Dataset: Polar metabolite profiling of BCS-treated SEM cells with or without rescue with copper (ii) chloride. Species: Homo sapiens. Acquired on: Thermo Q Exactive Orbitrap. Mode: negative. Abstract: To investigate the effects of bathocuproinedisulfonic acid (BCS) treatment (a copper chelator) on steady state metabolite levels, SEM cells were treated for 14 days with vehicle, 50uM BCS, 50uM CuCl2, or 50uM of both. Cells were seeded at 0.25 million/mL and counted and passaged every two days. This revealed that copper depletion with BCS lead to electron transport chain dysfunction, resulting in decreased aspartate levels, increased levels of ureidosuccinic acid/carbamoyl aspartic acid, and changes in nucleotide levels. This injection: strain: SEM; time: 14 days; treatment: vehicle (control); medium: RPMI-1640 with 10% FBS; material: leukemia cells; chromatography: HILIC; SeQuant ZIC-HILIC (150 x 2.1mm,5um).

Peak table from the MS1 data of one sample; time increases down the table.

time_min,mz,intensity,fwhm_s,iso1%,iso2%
8.34,145.051,2.5e5,22,-,-
8.34,404.045,2.2e5,7,-,-
8.34,199.805,2.0e5,6,-,-
8.34,190.027,1.9e5,7,-,-
8.34,183.013,1.6e5,18,-,-
8.34,353.036,1.6e5,9,-,-
8.34,88.988,1.5e5,18,-,-
8.34,277.944,1.5e5,4,-,-
8.34,423.097,1.5e5,9,-,-
8.34,407.094,1.4e5,7,-,-
8.34,283.987,1.4e5,7,-,-
8.34,261.073,1.3e5,14,-,-
8.34,345.047,1.2e5,12,-,-
8.34,479.085,1.2e5,9,-,-
8.34,493.064,1.2e5,6,-,-
8.34,419.064,1.2e5,9,-,-
8.34,306.975,1.0e5,6,-,-
8.34,405.067,1.0e5,6,-,-
8.34,399.024,9.9e4,6,-,-
8.36,322.998,2.1e5,6,-,-
8.36,437.074,2.0e5,15,-,-
8.36,249.991,1.9e5,9,-,-
8.37,403.061,7.6e5,15,-,-
8.37,371.047,4.6e5,9,-,-
8.37,132.868,4.0e5,43,-,-
8.37,403.556,2.7e5,11,-,-
8.37,199.025,2.2e5,19,-,-
8.37,376.050,2.2e5,12,-,-
8.37,416.947,1.7e5,15,-,-
8.37,162.013,1.5e5,18,-,-
8.37,304.036,1.5e5,8,-,-
8.37,322.047,1.4e5,15,-,-
8.37,465.069,1.3e5,6,-,-
8.37,342.044,1.2e5,5,-,-
8.37,337.022,1.2e5,19,-,-
8.37,110.991,1.2e5,19,-,-
8.37,357.047,1.1e5,9,-,-
8.39,625.953,1.1e5,18,-,-
8.39,115.004,1.9e6,21,-,-
8.39,169.087,2.4e5,15,-,-
